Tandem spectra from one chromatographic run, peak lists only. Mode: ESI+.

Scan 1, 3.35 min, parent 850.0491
164.952 147
228.908 153
345.193 147
585.265 375
585.760 171
607.163 156
675.976 363
807.995 1000
809.006 258
810.010 150

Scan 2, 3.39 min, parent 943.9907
80.949 103
110.068 75
134.996 60
283.141 57
290.179 53
299.045 64
401.044 55
509.081 71
571.854 60
943.993 1000

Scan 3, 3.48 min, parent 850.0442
149.946 84
175.985 107
197.128 55
209.105 61
301.035 52
429.956 83
724.220 65
808.005 1000
809.002 196
850.042 153

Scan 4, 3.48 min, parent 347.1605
174.092 105
213.144 90
214.110 97
215.116 738
216.121 211
255.067 99
269.121 156
315.133 330
345.114 88
347.162 1000

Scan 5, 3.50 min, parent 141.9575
83.083 913
84.958 638
97.968 586
98.095 689
106.942 1000
113.963 465
127.973 862
131.972 517
133.016 517
139.040 603

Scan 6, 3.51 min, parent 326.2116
91.053 60
93.069 207
105.068 56
121.101 75
144.081 29
145.063 21
157.066 55
158.100 25
204.101 19
326.212 1000

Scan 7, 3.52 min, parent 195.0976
106.995 165
109.063 144
133.066 220
134.963 195
138.063 144
152.109 140
163.008 140
170.065 148
179.132 144
195.099 1000

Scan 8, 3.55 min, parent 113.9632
87.024 94
89.025 105
90.947 58
98.018 147
113.964 1000

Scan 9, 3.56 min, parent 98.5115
78.520 183
86.009 176
87.002 282
96.035 120
98.511 1000

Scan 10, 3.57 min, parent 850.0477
218.950 75
258.969 89
328.975 83
575.084 87
594.572 75
635.996 79
675.330 75
808.001 1000
848.513 75
850.056 222

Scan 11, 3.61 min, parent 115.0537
113.963 617
114.091 512
114.963 114
115.052 1000
115.073 156

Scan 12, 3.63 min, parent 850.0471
115.037 83
245.936 197
533.197 85
677.014 103
756.183 117
792.742 90
808.001 1000
808.998 222
810.013 100
850.035 126

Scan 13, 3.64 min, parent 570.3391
104.106 390
124.999 106
184.072 750
270.194 104
448.917 91
453.250 127
481.762 99
534.324 172
548.488 97
570.335 1000

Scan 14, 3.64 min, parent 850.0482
104.106 71
151.157 80
167.931 76
473.056 81
491.168 75
543.960 75
712.284 78
808.010 1000
808.994 184
850.045 270

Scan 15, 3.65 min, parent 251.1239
83.019 77
85.023 70
115.958 67
115.978 127
144.992 74
184.086 77
198.084 74
209.141 74
212.105 115
251.124 1000

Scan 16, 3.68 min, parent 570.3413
104.107 367
141.073 110
184.075 1000
258.120 135
396.181 67
412.231 73
445.040 73
552.327 253
553.347 96
570.343 504

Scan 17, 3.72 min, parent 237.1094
109.099 150
119.082 225
121.046 150
136.938 133
151.023 142
190.047 137
197.117 213
206.074 208
219.012 142
237.110 1000

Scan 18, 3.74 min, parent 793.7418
105.112 446
174.057 495
262.126 604
263.007 465
360.969 475
700.077 604
717.068 446
717.392 485
763.920 1000
793.748 901

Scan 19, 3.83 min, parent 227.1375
136.022 191
139.111 144
157.061 297
163.112 195
167.105 203
169.082 148
179.993 1000
186.952 148
203.034 178
207.988 313

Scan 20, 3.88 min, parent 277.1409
149.023 129
170.996 158
173.049 158
178.037 238
187.092 153
188.028 173
213.132 158
235.140 144
256.040 144
277.144 1000

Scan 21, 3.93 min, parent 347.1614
101.024 157
168.074 99
187.124 173
215.117 757
216.125 163
301.165 95
307.130 132
315.141 188
316.147 95
347.161 1000

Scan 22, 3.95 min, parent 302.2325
85.026 132
107.085 91
137.062 74
179.950 85
225.057 77
243.095 77
257.077 98
262.988 89
299.176 74
302.235 1000

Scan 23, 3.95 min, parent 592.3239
104.105 215
124.997 149
184.073 1000
200.995 156
535.207 211
574.313 440
575.315 149
590.205 160
590.307 251
592.316 622

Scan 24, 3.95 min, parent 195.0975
89.060 933
106.992 717
109.937 683
132.080 550
133.042 517
134.035 517
135.044 1000
136.046 550
138.067 834
157.961 550

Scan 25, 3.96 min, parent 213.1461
84.959 169
121.104 79
125.981 142
126.990 77
133.069 90
172.959 214
195.132 90
201.094 76
204.089 86
213.148 1000

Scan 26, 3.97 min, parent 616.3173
184.074 1000
201.011 377
245.942 233
290.933 247
350.997 229
393.971 251
491.198 282
540.003 493
599.248 350
616.323 529

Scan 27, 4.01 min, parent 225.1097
84.959 191
97.967 117
99.007 117
133.011 139
139.033 108
141.954 130
158.047 108
182.984 145
187.004 185
225.107 1000

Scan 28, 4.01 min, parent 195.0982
134.113 142
135.040 117
137.060 123
138.064 215
152.038 187
153.132 165
172.995 149
177.051 133
181.063 136
195.096 1000

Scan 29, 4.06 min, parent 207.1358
95.091 125
109.062 89
121.065 194
125.987 82
130.062 97
167.109 87
180.082 224
185.974 84
189.017 107
207.136 1000

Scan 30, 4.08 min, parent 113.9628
90.950 145
113.963 1000

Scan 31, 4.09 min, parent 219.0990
113.094 90
126.045 107
134.984 85
150.014 85
160.984 88
174.879 109
197.078 137
200.038 92
214.997 123
219.100 1000

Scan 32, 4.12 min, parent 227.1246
107.084 129
117.043 176
126.986 103
132.889 113
152.044 122
162.009 110
179.956 226
197.035 107
204.971 132
227.126 1000

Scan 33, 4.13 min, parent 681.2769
211.084 66
225.105 88
271.138 83
284.110 114
299.141 1000
300.143 172
429.169 790
430.177 110
525.497 83
546.405 66

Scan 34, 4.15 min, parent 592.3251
104.105 129
184.073 1000
203.080 81
442.934 88
556.292 123
574.310 202
574.354 96
578.376 88
590.310 164
592.330 740

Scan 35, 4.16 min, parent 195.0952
80.947 308
99.077 404
106.073 385
113.965 260
120.043 413
124.033 461
135.044 1000
138.063 615
145.929 260
154.075 327

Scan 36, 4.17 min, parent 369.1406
162.954 116
182.989 89
196.135 92
309.246 113
331.087 96
337.116 1000
338.127 190
350.374 89
351.214 165
369.144 501

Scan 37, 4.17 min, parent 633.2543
184.075 173
198.095 222
202.107 180
241.100 428
270.107 180
271.110 252
299.137 195
345.142 1000
346.141 327
633.260 805

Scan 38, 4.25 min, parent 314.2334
85.028 1000
102.948 177
109.102 207
147.077 168
198.968 172
205.084 198
240.088 159
254.156 172
271.056 194
312.225 371

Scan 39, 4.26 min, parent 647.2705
166.056 232
253.098 527
255.112 236
271.109 418
299.140 1000
301.120 282
329.145 455
470.291 336
629.265 464
647.277 782

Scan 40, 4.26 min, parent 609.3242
124.072 239
136.920 286
155.095 225
159.119 225
180.102 357
181.917 216
184.074 1000
570.580 235
589.294 253
606.253 221

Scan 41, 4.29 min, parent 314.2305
85.026 197
134.989 60
140.002 72
144.103 83
226.145 65
240.084 55
255.157 235
257.992 51
312.336 63
314.233 1000

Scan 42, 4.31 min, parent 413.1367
142.937 1000
211.139 106
214.168 114
254.199 173
256.963 104
271.207 154
351.158 93
379.058 93
411.219 194
413.142 190

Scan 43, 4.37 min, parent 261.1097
97.966 97
101.054 91
129.993 91
140.952 91
184.027 95
205.084 121
219.024 121
233.132 139
246.943 125
261.111 1000

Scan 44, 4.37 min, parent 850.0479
224.941 93
245.936 200
299.933 109
397.272 103
626.744 113
653.484 103
705.329 111
805.465 89
808.002 1000
850.048 123

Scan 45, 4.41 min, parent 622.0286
227.926 149
243.938 44
245.937 78
309.257 59
325.115 56
331.956 61
351.958 52
455.985 79
540.004 87
622.031 1000

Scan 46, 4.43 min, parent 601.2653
104.108 110
184.073 357
271.144 115
285.127 130
299.139 1000
300.140 119
301.149 115
303.130 99
599.323 101
601.271 232

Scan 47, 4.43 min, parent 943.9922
269.186 83
281.104 136
349.127 73
447.239 77
471.125 77
485.143 85
515.049 95
758.213 75
767.226 128
943.993 1000

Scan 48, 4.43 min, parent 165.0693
90.949 89
95.085 59
125.983 74
127.848 54
143.998 160
163.047 57
165.070 1000

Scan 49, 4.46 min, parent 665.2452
162.058 152
162.081 152
188.074 316
233.093 260
291.095 155
315.100 417
315.133 861
333.106 1000
353.023 137
461.147 146

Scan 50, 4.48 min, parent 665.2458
188.070 307
233.094 295
235.065 192
263.091 170
315.097 1000
315.130 657
316.142 328
333.112 903
443.148 173
530.212 170

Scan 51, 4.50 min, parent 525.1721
127.073 194
159.119 225
184.077 176
189.032 198
241.080 207
262.072 207
285.073 1000
301.039 176
330.112 238
391.207 211

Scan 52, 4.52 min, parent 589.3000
86.094 175
104.109 425
184.072 1000
198.903 123
287.136 130
299.138 137
318.177 160
346.185 231
406.211 123
589.302 226

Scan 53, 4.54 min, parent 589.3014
86.094 223
104.105 214
162.945 136
184.075 1000
192.880 133
263.031 127
333.185 133
348.205 133
406.221 194
574.312 159

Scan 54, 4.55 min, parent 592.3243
104.105 304
121.055 141
125.001 155
126.056 166
138.056 284
184.072 1000
185.072 141
204.088 688
222.098 251
592.327 693

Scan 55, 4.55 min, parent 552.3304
104.104 302
184.073 1000
295.906 217
328.049 217
357.116 231
507.498 453
508.016 231
526.999 816
534.336 260
552.336 613

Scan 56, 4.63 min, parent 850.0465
171.110 182
173.124 137
175.984 145
245.937 178
797.752 96
803.544 98
808.006 1000
808.987 235
816.786 112
850.041 317

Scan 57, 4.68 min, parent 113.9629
86.059 90
90.947 244
113.964 1000

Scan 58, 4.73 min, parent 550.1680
86.097 66
104.107 65
159.019 53
184.074 458
330.148 137
350.145 63
374.136 1000
375.142 167
376.136 106
550.176 180

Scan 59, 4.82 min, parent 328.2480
80.948 50
85.027 288
111.080 47
167.001 47
167.144 100
195.126 56
261.012 52
269.171 73
311.201 64
328.249 1000

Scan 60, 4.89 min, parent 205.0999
95.046 127
100.986 96
147.060 102
162.061 168
163.997 127
189.066 107
190.079 405
202.075 110
203.084 535
205.100 1000

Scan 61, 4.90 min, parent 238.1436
134.092 72
136.114 76
137.078 52
148.074 137
160.082 64
178.123 522
179.123 50
213.937 49
217.026 45
238.145 1000

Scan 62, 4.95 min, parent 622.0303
248.916 55
287.946 65
385.160 77
393.970 116
475.998 63
540.005 139
579.200 56
618.388 156
619.380 129
622.029 1000

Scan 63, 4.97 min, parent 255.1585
109.100 81
135.081 47
139.082 47
149.131 44
151.150 173
177.125 46
191.142 54
195.139 1000
196.137 86
255.160 562

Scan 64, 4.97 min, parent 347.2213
147.117 207
165.092 754
166.097 244
177.127 232
189.088 249
203.109 306
205.085 190
311.198 244
329.217 1000
331.217 204

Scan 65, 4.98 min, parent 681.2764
141.068 114
185.160 98
225.102 200
239.119 132
285.127 95
299.139 1000
404.182 98
411.152 209
429.171 896
681.280 202

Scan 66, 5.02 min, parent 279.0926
124.041 34
141.069 206
142.072 60
144.056 37
173.047 49
175.073 33
201.047 249
202.049 66
219.055 68
279.094 1000

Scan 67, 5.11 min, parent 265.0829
152.063 62
165.069 108
166.075 59
167.086 1000
168.089 111
229.156 21
256.138 23
265.081 124

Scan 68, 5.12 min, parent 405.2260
101.058 121
135.029 85
166.078 166
181.083 116
221.148 90
261.154 88
287.062 92
336.227 90
355.187 95
405.224 1000

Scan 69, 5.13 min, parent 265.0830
152.063 54
165.070 116
166.075 71
167.085 1000
168.088 118
265.083 33

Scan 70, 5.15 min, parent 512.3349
86.095 47
104.107 255
125.000 49
167.083 36
184.073 1000
185.079 43
199.033 39
311.258 60
494.331 71
512.337 885

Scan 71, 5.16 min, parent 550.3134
120.083 180
133.973 298
168.086 154
184.074 1000
187.106 148
271.074 157
437.208 141
507.501 161
527.507 154
548.267 144

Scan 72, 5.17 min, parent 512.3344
86.096 34
104.106 265
124.998 76
135.117 42
184.073 696
185.076 41
258.113 26
287.060 25
494.319 47
512.336 1000

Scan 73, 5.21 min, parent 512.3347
104.107 437
137.060 99
151.003 77
184.071 816
185.076 166
189.019 88
329.193 99
386.117 81
486.870 79
512.336 1000

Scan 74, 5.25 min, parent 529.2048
184.070 137
193.072 100
257.086 118
307.169 241
308.171 102
353.174 312
354.177 121
413.243 98
429.130 112
529.203 1000

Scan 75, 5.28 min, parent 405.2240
105.069 90
125.061 75
155.107 83
158.978 96
162.023 94
200.973 81
209.082 102
240.002 83
403.221 148
405.225 1000

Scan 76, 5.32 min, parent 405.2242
86.097 195
119.050 148
123.114 156
158.076 148
165.100 148
341.289 156
341.909 175
363.909 171
403.211 436
405.228 1000

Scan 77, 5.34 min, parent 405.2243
91.055 98
149.936 103
166.074 119
169.019 92
226.025 82
266.097 103
287.037 109
403.139 178
403.246 123
405.227 1000

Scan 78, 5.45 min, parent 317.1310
122.059 217
135.091 235
159.050 226
163.088 285
206.105 625
239.078 240
240.076 204
251.095 204
299.139 1000
300.141 226

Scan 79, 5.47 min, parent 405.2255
164.112 104
170.117 87
173.134 94
235.123 96
261.039 111
297.082 98
343.189 100
344.149 100
403.200 94
405.226 1000

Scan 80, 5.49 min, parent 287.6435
86.096 580
104.105 395
112.990 615
118.921 349
124.996 318
136.930 349
162.946 1000
184.076 872
240.098 605
279.141 861

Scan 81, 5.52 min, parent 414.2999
110.106 185
123.082 226
139.111 188
187.150 188
192.975 195
201.162 321
257.059 178
339.274 237
340.273 185
414.305 1000

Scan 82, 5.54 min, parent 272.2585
95.085 234
130.934 247
175.968 234
190.982 299
207.174 227
225.030 292
241.112 325
249.066 214
254.249 1000
272.262 831

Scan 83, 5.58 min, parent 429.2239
83.022 137
143.094 112
174.874 88
177.051 99
184.075 156
239.162 97
249.942 115
314.938 97
332.228 101
429.226 1000

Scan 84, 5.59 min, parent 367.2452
80.948 95
85.025 80
119.083 105
122.108 86
129.077 86
183.115 97
189.019 108
298.265 84
365.223 123
367.247 1000

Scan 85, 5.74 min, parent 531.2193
104.106 131
184.073 196
308.138 26
309.182 137
355.189 278
356.194 77
417.205 35
485.215 31
486.221 22
531.220 1000

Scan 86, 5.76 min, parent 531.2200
104.107 182
109.102 52
184.072 407
237.140 42
309.182 96
355.185 383
356.182 41
440.198 112
486.219 56
531.216 1000

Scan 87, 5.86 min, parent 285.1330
97.067 137
105.046 188
107.049 871
144.992 137
160.935 176
170.996 145
201.051 387
203.054 160
223.050 137
267.125 1000

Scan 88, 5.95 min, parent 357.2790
121.098 102
129.114 108
149.059 104
175.148 115
190.135 125
195.138 130
207.033 104
243.172 139
355.236 102
357.282 1000

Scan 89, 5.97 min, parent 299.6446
86.096 957
118.921 743
128.070 771
157.098 914
184.072 1000
203.149 986
239.201 657
245.107 714
292.129 814
292.157 771

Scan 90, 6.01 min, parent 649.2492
131.066 117
187.089 264
188.069 272
233.090 132
269.094 111
299.141 1000
300.148 132
513.207 124
634.292 111
647.280 301

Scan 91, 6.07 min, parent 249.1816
134.944 68
140.989 90
149.133 70
156.020 61
159.941 68
161.968 65
163.110 59
166.980 59
191.179 57
249.184 1000

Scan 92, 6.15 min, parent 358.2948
85.026 222
97.098 76
110.106 70
123.116 94
167.108 69
215.195 69
225.038 127
294.289 110
325.220 89
358.297 1000

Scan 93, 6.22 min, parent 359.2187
85.026 69
162.945 74
224.042 70
283.210 72
286.134 67
339.033 65
341.209 1000
342.218 139
357.251 82
359.221 859

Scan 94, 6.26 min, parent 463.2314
149.060 201
184.074 441
191.105 429
192.110 243
205.122 442
217.120 138
218.125 132
245.151 202
287.202 1000
288.207 173

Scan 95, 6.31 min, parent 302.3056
104.108 101
128.067 58
161.133 74
189.177 62
217.030 86
230.874 76
237.935 80
258.282 93
260.901 62
302.307 1000

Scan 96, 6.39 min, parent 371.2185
82.948 90
85.028 133
173.089 68
179.096 67
202.106 68
243.199 72
256.116 80
314.139 87
369.204 128
371.222 1000

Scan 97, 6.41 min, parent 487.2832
86.096 79
104.106 826
146.981 334
162.943 106
285.244 275
286.248 61
431.217 1000
432.224 154
484.224 66
487.282 887

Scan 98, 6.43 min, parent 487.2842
86.096 140
104.108 812
146.985 125
198.073 177
285.243 498
381.185 129
387.193 155
431.210 1000
470.219 129
487.277 454

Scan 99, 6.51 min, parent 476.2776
132.992 77
133.099 147
335.259 731
336.249 80
336.278 83
337.287 74
415.228 83
458.264 346
459.265 102
476.278 1000

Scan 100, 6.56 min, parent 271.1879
119.017 111
136.928 142
149.111 85
154.940 89
159.058 126
171.024 77
172.946 75
179.071 106
210.190 87
271.186 1000

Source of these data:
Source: Homo sapiens
MS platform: maXis 4G
Preparation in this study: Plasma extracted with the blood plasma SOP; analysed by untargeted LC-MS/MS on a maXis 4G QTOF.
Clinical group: liver cirrhosis
Material: blood plasma
Data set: Nobel twin study blood plasma
Keywords: blood, serum, twins, NAFLD, Cirrhosis
